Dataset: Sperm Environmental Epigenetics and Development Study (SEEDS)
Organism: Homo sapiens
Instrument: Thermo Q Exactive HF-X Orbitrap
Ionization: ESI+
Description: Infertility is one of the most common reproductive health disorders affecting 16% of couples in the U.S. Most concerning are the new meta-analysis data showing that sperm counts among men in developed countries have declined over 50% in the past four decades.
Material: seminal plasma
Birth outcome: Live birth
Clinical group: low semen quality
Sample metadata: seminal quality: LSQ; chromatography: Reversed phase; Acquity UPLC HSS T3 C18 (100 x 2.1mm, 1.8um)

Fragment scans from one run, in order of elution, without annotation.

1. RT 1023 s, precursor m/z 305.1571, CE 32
51.9404 / 5%,
67.9350 / 7%,
68.9427 / 1%,
83.9303 / 1%,
84.9377 / 2%,
96.9377 / 1%,
102.9479 / 1%,
144.9588 / 1%,
184.8627 / 1%,
185.8705 / 1%,
200.8575 / 1%,
201.8655 / 9%,
202.8736 / 19%,
203.8798 / 7%,
213.2418 / 1%,
216.8898 / 3%,
217.8599 / 2%,
218.8684 / 26%,
219.8747 / 9%,
220.8840 / 33%,
220.9333 / 1%,
221.8861 / 3%,
230.8670 / 3%,
232.8829 / 2%,
234.9008 / 5%,
236.8775 / 1%,
242.9052 / 4%,
248.8785 / 1%,
259.8413 / 1%,
272.9527 / 1%,
276.8550 / 2%,
276.9465 / 1%,
277.8514 / 3%,
290.9622 / 8%,
291.9628 / 1%,
305.1581 / 100%

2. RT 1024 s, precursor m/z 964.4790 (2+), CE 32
272.0742 / 3%,
296.0740 / 2%,
314.0847 / 49%,
315.0882 / 4%,
388.1215 / 10%,
550.1768 / 4%,
712.2281 / 2%,
722.5593 / 3%,
730.2335 / 2%,
818.9238 / 100%,
819.4266 / 69%,
819.9285 / 24%,
884.6078 / 6%,
885.6068 / 2%,
942.4751 / 3%,
964.4721 / 23%,
1087.6938 / 3%,
1249.7439 / 12%,
1250.7423 / 7%,
1614.8312 / 44%,
1615.8425 / 31%,
1616.8450 / 11%

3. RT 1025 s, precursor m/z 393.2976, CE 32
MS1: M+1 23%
80.9488 / 2%,
92.9579 / 2%,
100.9472 / 2%,
101.0827 / 1%,
155.9955 / 4%,
157.0170 / 2%,
158.0112 / 7%,
159.0134 / 2%,
159.9895 / 2%,
170.0105 / 11%,
172.0275 / 4%,
174.0060 / 15%,
176.0207 / 2%,
181.0523 / 2%,
184.0277 / 13%,
186.0421 / 3%,
188.0216 / 11%,
189.0207 / 3%,
198.0423 / 5%,
202.0384 / 3%,
212.0578 / 3%,
226.0750 / 2%,
240.0905 / 2%,
254.1030 / 2%,
266.9754 / 2%,
281.1729 / 3%,
296.1526 / 3%,
393.3020 / 100%

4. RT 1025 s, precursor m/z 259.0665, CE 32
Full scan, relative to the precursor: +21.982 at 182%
51.9404 / 3%,
67.9354 / 3%,
80.9481 / 2%,
82.9451 / 2%,
84.9379 / 2%,
167.0189 / 10%,
170.1185 / 4%,
183.0158 / 6%,
185.0302 / 30%,
197.0292 / 13%,
201.0259 / 9%,
201.8673 / 6%,
203.8801 / 2%,
213.0263 / 5%,
215.0400 / 100%,
218.8674 / 11%,
219.8756 / 16%,
220.8829 / 2%,
227.0498 / 9%,
231.0377 / 6%,
245.0506 / 90%,
245.1082 / 3%

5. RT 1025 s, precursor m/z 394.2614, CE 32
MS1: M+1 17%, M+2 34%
139.0049 / 6%,
142.9994 / 5%,
147.9902 / 5%,
153.0210 / 10%,
155.9955 / 39%,
157.0166 / 7%,
158.0115 / 55%,
159.9904 / 7%,
162.0061 / 6%,
167.0372 / 14%,
170.0113 / 90%,
172.0271 / 32%,
174.0060 / 60%,
176.0219 / 8%,
181.0525 / 15%,
184.0278 / 100%,
186.0431 / 19%,
188.0217 / 51%,
195.0682 / 13%,
198.0434 / 51%,
202.0367 / 19%,
207.0674 / 5%,
209.0839 / 12%,
212.0579 / 22%,
216.0540 / 5%,
223.0991 / 6%,
224.0581 / 7%,
226.0750 / 16%,
238.0724 / 8%,
240.0893 / 20%,
254.1047 / 23%,
268.1216 / 11%,
282.1358 / 17%,
296.1513 / 26%,
310.1677 / 14%,
394.2613 / 84%

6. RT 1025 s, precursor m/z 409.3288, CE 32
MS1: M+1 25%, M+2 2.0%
409.0739 / 1%,
409.3290 / 100%

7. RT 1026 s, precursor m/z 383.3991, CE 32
80.9480 / 97%,
112.8769 / 59%,
302.7558 / 82%,
302.8289 / 72%,
322.9660 / 55%,
351.2562 / 100%

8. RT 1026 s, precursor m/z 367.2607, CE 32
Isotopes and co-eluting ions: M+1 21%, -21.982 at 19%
52.9361 / 15%,
64.9091 / 19%,
80.9478 / 34%,
82.9448 / 25%,
131.0000 / 41%,
138.0558 / 84%,
139.0581 / 67%,
157.0159 / 22%,
167.0367 / 19%,
169.0679 / 20%,
170.9953 / 32%,
174.9895 / 49%,
181.0538 / 18%,
185.0105 / 45%,
189.0043 / 100%,
199.0248 / 41%,
203.0224 / 28%,
220.8680 / 22%,
255.9954 / 23%,
338.9307 / 67%,
365.2014 / 21%

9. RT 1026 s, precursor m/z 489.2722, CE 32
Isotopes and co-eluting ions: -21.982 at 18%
57.0705 / 11%,
80.9479 / 21%,
100.9279 / 11%,
116.9851 / 11%,
134.9592 / 28%,
148.9738 / 11%,
150.9907 / 34%,
166.9839 / 45%,
173.0118 / 15%,
189.0043 / 15%,
194.9798 / 100%,
195.0651 / 11%,
203.0210 / 10%,
233.0338 / 27%,
247.0465 / 19%,
265.0634 / 24%,
265.1450 / 12%,
285.1100 / 11%,
321.1228 / 21%,
369.2383 / 18%,
369.3382 / 90%,
377.1879 / 55%,
433.2457 / 22%,
443.2704 / 38%

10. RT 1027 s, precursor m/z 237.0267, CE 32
59.9301 / 5%,
71.0492 / 21%,
73.0465 / 23%,
76.9325 / 8%,
82.9450 / 14%,
85.0641 / 5%,
89.0412 / 5%,
90.9763 / 6%,
91.0567 / 7%,
93.9351 / 7%,
94.9433 / 5%,
106.9437 / 36%,
106.9597 / 5%,
107.0508 / 9%,
108.9593 / 77%,
116.9834 / 4%,
120.9583 / 7%,
122.9739 / 7%,
126.9688 / 7%,
132.9793 / 6%,
146.9937 / 6%,
148.9740 / 10%,
150.9907 / 13%,
158.9941 / 7%,
160.9745 / 7%,
161.0087 / 6%,
173.0090 / 4%,
177.0054 / 8%,
191.0231 / 18%,
204.9993 / 11%,
207.0312 / 7%,
207.0680 / 20%,
209.0297 / 11%,
222.9495 / 10%,
223.0636 / 100%,
225.0786 / 4%

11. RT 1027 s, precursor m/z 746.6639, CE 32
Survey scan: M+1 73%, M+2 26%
184.0740 / 100%,
192.0909 / 30%,
217.9216 / 28%,
264.2714 / 37%,
302.8170 / 47%

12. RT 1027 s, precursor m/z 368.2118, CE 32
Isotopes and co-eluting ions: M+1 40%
80.9477 / 42%,
81.0692 / 21%,
131.0944 / 36%,
171.9912 / 19%,
184.0734 / 100%,
259.0026 / 24%,
265.7997 / 22%,
283.1784 / 64%,
293.1521 / 26%,
298.6936 / 24%,
302.7619 / 48%,
309.2802 / 75%,
312.1785 / 31%,
343.2106 / 24%,
343.7067 / 26%

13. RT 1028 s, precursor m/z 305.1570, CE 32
51.9402 / 5%,
67.9350 / 7%,
68.9425 / 1%,
80.9473 / 1%,
83.9297 / 1%,
84.9374 / 2%,
90.9762 / 1%,
102.9479 / 2%,
183.8554 / 1%,
184.8635 / 1%,
200.8588 / 2%,
201.8656 / 8%,
202.8732 / 18%,
203.8803 / 6%,
216.8891 / 3%,
217.8611 / 2%,
218.8684 / 23%,
219.8747 / 9%,
220.8838 / 30%,
220.9339 / 1%,
221.8843 / 3%,
230.8668 / 3%,
232.8834 / 2%,
234.8995 / 5%,
236.8794 / 1%,
242.9033 / 3%,
248.8743 / 1%,
258.8422 / 1%,
259.8419 / 1%,
272.9534 / 1%,
276.8528 / 2%,
276.9468 / 1%,
277.8511 / 3%,
290.9619 / 8%,
302.7717 / 1%,
305.1579 / 100%

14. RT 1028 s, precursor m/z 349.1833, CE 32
64.9775 / 1%,
80.9471 / 1%,
100.9454 / 1%,
139.0145 / 2%,
196.9727 / 1%,
200.8787 / 3%,
216.8746 / 2%,
218.8886 / 2%,
272.9827 / 8%,
302.9438 / 2%,
320.9562 / 3%,
349.1830 / 100%

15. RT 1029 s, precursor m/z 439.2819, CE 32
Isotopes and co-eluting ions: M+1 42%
80.9476 / 3%,
184.0736 / 13%,
210.9219 / 2%,
241.2249 / 2%,
302.7610 / 2%,
313.1383 / 2%,
315.1515 / 5%,
413.7919 / 3%,
414.2855 / 2%,
422.7982 / 3%,
423.2993 / 5%,
423.8077 / 10%,
439.2756 / 100%

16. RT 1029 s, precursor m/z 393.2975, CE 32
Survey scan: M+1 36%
71.0863 / 2%,
80.9480 / 4%,
149.0243 / 2%,
266.9777 / 2%,
281.1691 / 2%,
353.1855 / 2%,
393.3029 / 100%

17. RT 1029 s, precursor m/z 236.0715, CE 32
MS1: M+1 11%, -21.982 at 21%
51.9402 / 16%,
80.9479 / 12%,
82.9446 / 11%,
83.9297 / 23%,
84.9372 / 8%,
89.9512 / 10%,
90.9761 / 11%,
101.9399 / 13%,
105.0337 / 13%,
106.9641 / 15%,
107.9617 / 100%,
108.9594 / 25%,
109.9578 / 8%,
118.9429 / 9%,
119.9510 / 15%,
125.9724 / 34%,
127.9676 / 19%,
130.9429 / 19%,
132.9592 / 12%,
146.0114 / 8%,
174.0056 / 74%,
175.9971 / 24%,
176.0226 / 30%,
189.9564 / 20%,
190.0387 / 8%,
193.9945 / 7%,
204.0177 / 10%,
207.9658 / 30%,
208.0497 / 10%,
221.9539 / 15%,
221.9936 / 11%,
222.0343 / 9%,
236.0750 / 11%

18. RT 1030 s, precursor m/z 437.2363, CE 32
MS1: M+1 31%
57.0700 / 6%,
86.0956 / 17%,
124.9996 / 9%,
184.0402 / 10%,
184.0735 / 100%,
302.8197 / 8%,
362.2452 / 6%,
420.7992 / 8%,
427.8009 / 9%,
428.3015 / 7%

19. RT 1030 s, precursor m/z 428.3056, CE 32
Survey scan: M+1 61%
80.9481 / 91%,
184.0716 / 56%,
216.1496 / 46%,
256.0056 / 83%,
269.9579 / 100%,
272.9311 / 51%,
419.2956 / 98%,
419.8072 / 54%

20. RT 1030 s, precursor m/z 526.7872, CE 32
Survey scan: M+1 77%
88.0388 / 50%,
96.9953 / 38%,
98.9839 / 34%,
269.9546 / 43%,
302.8066 / 42%,
314.8810 / 32%,
341.2977 / 100%

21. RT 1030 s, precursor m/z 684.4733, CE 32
61.2379 / 65%,
72.9398 / 61%,
80.9480 / 100%,
100.5974 / 66%

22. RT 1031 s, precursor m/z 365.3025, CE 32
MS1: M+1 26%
80.9479 / 9%,
86.0963 / 3%,
90.9764 / 4%,
126.0556 / 2%,
138.0554 / 8%,
158.9674 / 2%,
168.0660 / 2%,
184.0735 / 22%,
184.8641 / 4%,
200.8586 / 6%,
201.8638 / 2%,
202.8736 / 27%,
202.9141 / 2%,
203.0530 / 2%,
203.8793 / 5%,
216.8927 / 3%,
218.8677 / 51%,
219.8708 / 6%,
220.8848 / 16%,
221.8886 / 2%,
230.8660 / 5%,
232.8836 / 3%,
259.0015 / 3%,
274.0018 / 2%,
318.9217 / 17%,
333.1465 / 2%,
336.7932 / 2%,
336.9317 / 88%,
337.9317 / 12%,
350.9463 / 2%,
355.7245 / 3%,
356.7199 / 7%,
365.3033 / 100%

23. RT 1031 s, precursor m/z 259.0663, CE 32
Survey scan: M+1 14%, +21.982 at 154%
51.9405 / 3%,
58.0657 / 2%,
67.9350 / 5%,
80.9475 / 2%,
167.0190 / 11%,
170.1182 / 3%,
183.0162 / 5%,
185.0292 / 29%,
197.0296 / 15%,
201.0256 / 7%,
201.8667 / 7%,
203.8827 / 3%,
213.0270 / 4%,
215.0402 / 100%,
218.8675 / 12%,
219.8754 / 16%,
220.8834 / 4%,
227.0471 / 8%,
229.0492 / 3%,
231.0379 / 6%,
245.0508 / 96%

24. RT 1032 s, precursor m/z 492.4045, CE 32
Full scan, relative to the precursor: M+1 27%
74.0965 / 100%,
80.9481 / 9%,
373.8192 / 3%,
383.4543 / 3%

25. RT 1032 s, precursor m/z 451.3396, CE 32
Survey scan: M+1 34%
71.0861 / 72%,
80.9481 / 59%,
85.1012 / 52%,
125.0526 / 43%,
149.0231 / 54%,
184.0746 / 100%,
215.9278 / 53%

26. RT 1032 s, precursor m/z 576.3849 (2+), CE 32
81.0701 / 38%,
83.0848 / 14%,
85.1008 / 12%,
93.0693 / 8%,
95.0856 / 48%,
97.1006 / 12%,
107.0857 / 7%,
109.0997 / 27%,
112.6573 / 7%,
121.1003 / 9%,
123.1160 / 17%,
144.0842 / 8%,
157.0816 / 26%,
263.2338 / 11%,
264.2652 / 11%,
442.2994 / 11%,
1129.2996 / 9%,
1129.7880 / 100%,
1130.7288 / 41%

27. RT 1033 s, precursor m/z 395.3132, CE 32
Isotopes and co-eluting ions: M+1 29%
71.0868 / 1%,
80.9480 / 3%,
105.0341 / 4%,
180.0261 / 2%,
184.0741 / 3%,
191.0023 / 2%,
197.2035 / 2%,
218.8716 / 4%,
222.9557 / 2%,
256.0053 / 3%,
268.9604 / 2%,
311.2075 / 2%,
363.2856 / 13%,
395.3156 / 100%

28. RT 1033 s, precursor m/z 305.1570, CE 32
51.9402 / 5%,
67.9351 / 8%,
68.9429 / 1%,
84.9378 / 3%,
90.9771 / 1%,
96.9372 / 1%,
102.9476 / 1%,
157.0150 / 1%,
184.8643 / 1%,
185.8682 / 1%,
200.8578 / 2%,
201.8658 / 9%,
202.8736 / 22%,
203.8793 / 7%,
204.8828 / 1%,
216.8884 / 4%,
217.8604 / 2%,
218.8684 / 26%,
218.9173 / 1%,
219.8747 / 9%,
220.8840 / 33%,
220.9256 / 1%,
221.8864 / 3%,
230.8693 / 3%,
232.8824 / 2%,
234.8996 / 5%,
236.8794 / 1%,
242.9037 / 5%,
258.8430 / 1%,
259.8403 / 1%,
272.9497 / 1%,
276.8540 / 2%,
277.8519 / 2%,
290.9614 / 9%,
291.9630 / 1%,
305.1582 / 100%

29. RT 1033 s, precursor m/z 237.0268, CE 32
71.0490 / 18%,
73.0469 / 19%,
76.9325 / 8%,
80.9474 / 3%,
82.9445 / 10%,
85.0644 / 3%,
90.9757 / 4%,
91.0567 / 7%,
93.9352 / 6%,
94.9428 / 8%,
106.9435 / 35%,
107.0513 / 10%,
108.9593 / 65%,
120.9589 / 5%,
122.9735 / 6%,
126.9694 / 8%,
130.9625 / 3%,
130.9993 / 4%,
132.9784 / 6%,
146.9942 / 3%,
148.9731 / 9%,
150.9892 / 10%,
158.9938 / 6%,
160.9750 / 5%,
161.0100 / 6%,
177.0075 / 4%,
189.0072 / 6%,
190.9864 / 5%,
191.0199 / 15%,
205.0004 / 8%,
207.0311 / 5%,
207.0672 / 22%,
209.0303 / 10%,
222.9551 / 15%,
223.0637 / 100%,
225.0776 / 5%

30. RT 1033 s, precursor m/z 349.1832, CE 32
64.9772 / 1%,
80.9473 / 1%,
139.0156 / 2%,
200.8798 / 3%,
201.8833 / 1%,
216.8741 / 2%,
218.8898 / 2%,
272.9813 / 6%,
302.9461 / 3%,
320.9608 / 4%,
345.9365 / 1%,
349.1832 / 100%

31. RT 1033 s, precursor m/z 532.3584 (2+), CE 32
105.0333 / 7%,
113.1069 / 5%,
235.9778 / 5%,
262.2537 / 3%,
328.1766 / 2%,
450.7607 / 3%,
532.3574 / 100%,
932.4327 / 3%,
1041.7344 / 13%,
1042.7274 / 4%

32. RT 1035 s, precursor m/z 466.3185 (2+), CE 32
72.8576 / 5%,
80.9478 / 11%,
132.2641 / 6%,
149.0840 / 5%,
184.0750 / 6%,
254.2489 / 5%,
264.3263 / 5%,
302.7659 / 8%,
451.9035 / 7%,
466.3232 / 100%,
587.7877 / 6%,
909.6476 / 20%,
910.6476 / 7%

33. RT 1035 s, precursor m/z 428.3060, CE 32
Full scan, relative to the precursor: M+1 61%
73.0470 / 47%,
80.9477 / 70%,
86.0956 / 63%,
223.9591 / 49%,
255.9991 / 56%,
269.9546 / 97%,
359.0249 / 100%,
419.2937 / 62%

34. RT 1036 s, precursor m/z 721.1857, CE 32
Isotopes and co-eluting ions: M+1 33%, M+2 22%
80.9478 / 4%,
91.8656 / 3%,
130.8467 / 3%,
184.0729 / 26%,
185.0777 / 3%,
302.7681 / 3%,
721.1871 / 100%

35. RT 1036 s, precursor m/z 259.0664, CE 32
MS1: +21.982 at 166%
51.9404 / 3%,
58.0653 / 3%,
67.9350 / 5%,
84.9379 / 3%,
102.9484 / 2%,
167.0180 / 11%,
170.1188 / 4%,
183.0158 / 6%,
185.0295 / 33%,
197.0299 / 14%,
199.0595 / 3%,
201.0227 / 9%,
201.8651 / 8%,
213.0269 / 5%,
215.0399 / 99%,
218.8673 / 17%,
219.8752 / 16%,
220.8818 / 2%,
227.0508 / 9%,
231.0363 / 5%,
245.0505 / 100%,
245.1085 / 4%

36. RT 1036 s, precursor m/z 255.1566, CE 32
76.9335 / 43%,
80.9485 / 60%,
84.9603 / 22%,
87.0808 / 100%,
94.9433 / 15%,
104.9516 / 17%,
196.9567 / 31%,
209.0164 / 17%,
212.8803 / 80%,
216.8931 / 20%,
223.0942 / 26%,
225.0471 / 18%,
227.0256 / 29%,
230.8942 / 19%,
241.0373 / 56%,
241.0893 / 25%

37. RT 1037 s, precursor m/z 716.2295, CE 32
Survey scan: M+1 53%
80.9482 / 40%,
138.0542 / 42%,
197.7878 / 31%,
237.0790 / 84%,
355.0701 / 100%,
377.4480 / 37%,
429.0852 / 43%

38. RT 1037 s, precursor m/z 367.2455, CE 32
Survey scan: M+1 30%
53.9029 / 4%,
67.0544 / 5%,
80.9475 / 8%,
82.9448 / 7%,
90.9764 / 6%,
147.9176 / 5%,
154.0925 / 5%,
172.8897 / 5%,
220.8666 / 7%,
222.8820 / 5%,
236.1304 / 5%,
284.2966 / 6%,
285.2984 / 7%,
320.9259 / 9%,
338.9324 / 27%,
367.2458 / 100%

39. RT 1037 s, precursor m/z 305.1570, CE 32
51.9404 / 5%,
67.9350 / 9%,
68.9426 / 1%,
83.9297 / 1%,
84.9378 / 3%,
90.9765 / 1%,
102.9477 / 2%,
144.9575 / 1%,
183.8531 / 1%,
184.8627 / 1%,
200.8571 / 1%,
201.8652 / 9%,
202.8732 / 23%,
203.8803 / 8%,
216.8894 / 4%,
217.8593 / 2%,
218.8680 / 28%,
219.8744 / 10%,
220.8839 / 36%,
220.9333 / 1%,
221.8850 / 4%,
230.8651 / 3%,
232.8830 / 2%,
234.8998 / 6%,
236.8796 / 1%,
242.9037 / 5%,
248.8766 / 1%,
258.8436 / 1%,
259.1427 / 1%,
259.8432 / 1%,
272.9554 / 2%,
276.8531 / 2%,
277.8528 / 2%,
290.9623 / 11%,
291.9612 / 1%,
305.1582 / 100%

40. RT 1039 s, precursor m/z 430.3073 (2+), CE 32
73.0478 / 12%,
74.5082 / 11%,
80.9475 / 24%,
118.1175 / 10%,
137.5827 / 12%,
158.9634 / 14%,
165.0921 / 18%,
172.3104 / 11%,
184.0735 / 13%,
226.9517 / 12%,
311.2951 / 100%,
360.0338 / 13%,
388.4727 / 17%
